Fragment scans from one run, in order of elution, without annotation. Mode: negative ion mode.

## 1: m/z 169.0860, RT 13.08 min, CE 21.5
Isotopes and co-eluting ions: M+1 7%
125.0957: 1.00
169.0858: 0.49
70.8906: 0.31
70.8862: 0.17
71.0485: 0.10
93.0952: 0.08

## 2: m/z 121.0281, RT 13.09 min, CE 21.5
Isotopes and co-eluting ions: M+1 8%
121.0281: 1.00
70.7825: 0.12
70.7870: 0.06
90.8172: 0.03
62.2189: 0.03
58.9396: 0.03
67.1544: 0.03
59.1513: 0.02
70.2317: 0.02
95.3900: 0.02
58.2987: 0.02

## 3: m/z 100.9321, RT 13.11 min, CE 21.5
100.9321: 1.00
99.9243: 0.35
100.9245: 0.31
101.0232: 0.04

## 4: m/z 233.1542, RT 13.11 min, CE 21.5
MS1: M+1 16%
233.1543: 1.00
70.6508: 0.09
70.6467: 0.03
83.0486: 0.03
53.0618: 0.02
116.8010: 0.01
79.1901: 0.01
55.8633: 0.01
116.4572: 0.01

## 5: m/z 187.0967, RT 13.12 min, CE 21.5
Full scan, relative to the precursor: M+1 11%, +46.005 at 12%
187.0967: 1.00
125.0959: 0.50
159.8925: 0.07
126.0986: 0.04
76.0447: 0.03
72.9744: 0.03
75.9425: 0.03

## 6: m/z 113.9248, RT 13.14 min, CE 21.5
68.9942: 1.00
69.9975: 0.96
69.8912: 0.51
113.9246: 0.34
69.8871: 0.14

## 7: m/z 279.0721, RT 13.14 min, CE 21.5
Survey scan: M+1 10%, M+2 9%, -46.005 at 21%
129.0180: 1.00
219.2733: 0.28
99.0069: 0.27
78.8781: 0.17

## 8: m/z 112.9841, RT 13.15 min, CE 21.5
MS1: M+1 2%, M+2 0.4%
68.9942: 1.00
112.9842: 0.09

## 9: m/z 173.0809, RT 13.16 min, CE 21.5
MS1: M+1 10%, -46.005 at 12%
173.0807: 1.00
70.0710: 0.60
111.0800: 0.53
70.0752: 0.21
59.0123: 0.14
111.9831: 0.08
95.1060: 0.07

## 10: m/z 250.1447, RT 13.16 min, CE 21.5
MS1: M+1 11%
250.1445: 1.00
219.2562: 0.09
134.9863: 0.08
223.7862: 0.05
141.0535: 0.04
120.1632: 0.04
168.1118: 0.04

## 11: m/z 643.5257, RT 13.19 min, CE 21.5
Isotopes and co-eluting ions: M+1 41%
112.9841: 1.00
68.9942: 0.13

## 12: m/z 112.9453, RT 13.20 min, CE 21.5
68.9942: 1.00

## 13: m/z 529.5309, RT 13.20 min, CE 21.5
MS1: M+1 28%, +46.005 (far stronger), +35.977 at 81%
529.5326: 1.00
266.2489: 0.13
499.5231: 0.05
270.2816: 0.04
244.2654: 0.04
241.2172: 0.03
240.2333: 0.03
497.5069: 0.02
282.2434: 0.01
223.2057: 0.01
481.5098: 0.01
273.2942: 0.01

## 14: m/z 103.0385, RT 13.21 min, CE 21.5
57.0331: 1.00
103.0386: 0.41
59.0487: 0.21
55.8990: 0.19

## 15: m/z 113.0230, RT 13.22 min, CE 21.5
68.9942: 1.00

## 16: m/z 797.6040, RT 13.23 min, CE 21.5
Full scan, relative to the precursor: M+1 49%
737.5826: 1.00
288.2926: 0.64
241.2168: 0.25
81.9558: 0.06
466.2927: 0.04

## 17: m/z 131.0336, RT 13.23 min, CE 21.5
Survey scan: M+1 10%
69.0235: 1.00
69.0277: 0.28
87.0437: 0.16
113.9250: 0.14
131.0339: 0.08
99.9243: 0.07
63.9104: 0.04
59.0437: 0.04

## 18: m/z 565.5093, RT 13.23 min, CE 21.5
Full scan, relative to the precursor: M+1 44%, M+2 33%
458.9948: 1.00
105.0696: 0.93
258.1075: 0.85
250.2195: 0.83
291.2709: 0.80
290.8295: 0.77
54.0582: 0.76

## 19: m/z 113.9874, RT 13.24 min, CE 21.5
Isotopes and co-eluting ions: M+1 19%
68.9942: 1.00
69.9975: 0.99
113.9878: 0.20
97.9299: 0.06
65.0574: 0.04

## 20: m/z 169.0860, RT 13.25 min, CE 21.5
125.0957: 1.00
169.0855: 0.29
71.0486: 0.10
146.1078: 0.05

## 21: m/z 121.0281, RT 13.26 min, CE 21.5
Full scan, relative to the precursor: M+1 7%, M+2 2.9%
121.0281: 1.00
70.3732: 0.15
87.3588: 0.02
60.0609: 0.02
80.6854: 0.02

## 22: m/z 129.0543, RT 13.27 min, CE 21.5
71.2027: 1.00
85.0275: 0.32
71.2061: 0.31
129.0541: 0.23
69.5859: 0.22
56.6739: 0.20
50.6920: 0.20

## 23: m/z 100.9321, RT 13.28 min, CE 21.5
100.9320: 1.00
57.9809: 0.02

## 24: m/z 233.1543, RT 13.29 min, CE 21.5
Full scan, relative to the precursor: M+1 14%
233.1542: 1.00
188.9407: 0.03
149.8104: 0.02
218.0542: 0.02

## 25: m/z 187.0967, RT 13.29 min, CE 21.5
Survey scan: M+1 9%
187.0967: 1.00
125.0957: 0.42
159.8927: 0.05
143.8972: 0.05
158.8925: 0.04
142.8973: 0.03
144.0742: 0.03
68.0224: 0.02
90.9866: 0.02
143.0344: 0.02

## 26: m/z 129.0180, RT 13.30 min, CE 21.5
70.8968: 1.00
129.0182: 0.26
85.0282: 0.21

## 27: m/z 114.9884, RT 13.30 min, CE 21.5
99.9242: 1.00
68.9942: 0.84
71.0040: 0.56
97.9302: 0.11
55.9934: 0.09

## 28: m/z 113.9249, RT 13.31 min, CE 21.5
69.9976: 1.00
68.9942: 0.99
113.9248: 0.54
70.9162: 0.11
70.9117: 0.10
97.9300: 0.05
79.9867: 0.03

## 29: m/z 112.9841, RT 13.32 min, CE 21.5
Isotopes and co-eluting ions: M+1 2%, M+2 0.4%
68.9942: 1.00
112.9841: 0.10

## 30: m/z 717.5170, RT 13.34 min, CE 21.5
280.2361: 1.00
717.5175: 0.87
279.2328: 0.71
281.2395: 0.60
69.8885: 0.36
671.4639: 0.33
255.2326: 0.31
256.2358: 0.20
391.2247: 0.20
282.2422: 0.19
69.8928: 0.14
257.2391: 0.14
409.2366: 0.05
78.9573: 0.05

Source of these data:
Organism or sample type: Solanum lycopersicum
Mass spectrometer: Thermo Q Exactive Plus Orbitrap
Study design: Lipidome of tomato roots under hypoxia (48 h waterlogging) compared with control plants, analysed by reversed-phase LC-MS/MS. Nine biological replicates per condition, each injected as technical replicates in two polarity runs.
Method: C30 reversed phase, negative mode
Material: roots
Extract: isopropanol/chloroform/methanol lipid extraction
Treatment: hypoxia (48 h waterlogging)
Strain: Moneymaker
Dataset: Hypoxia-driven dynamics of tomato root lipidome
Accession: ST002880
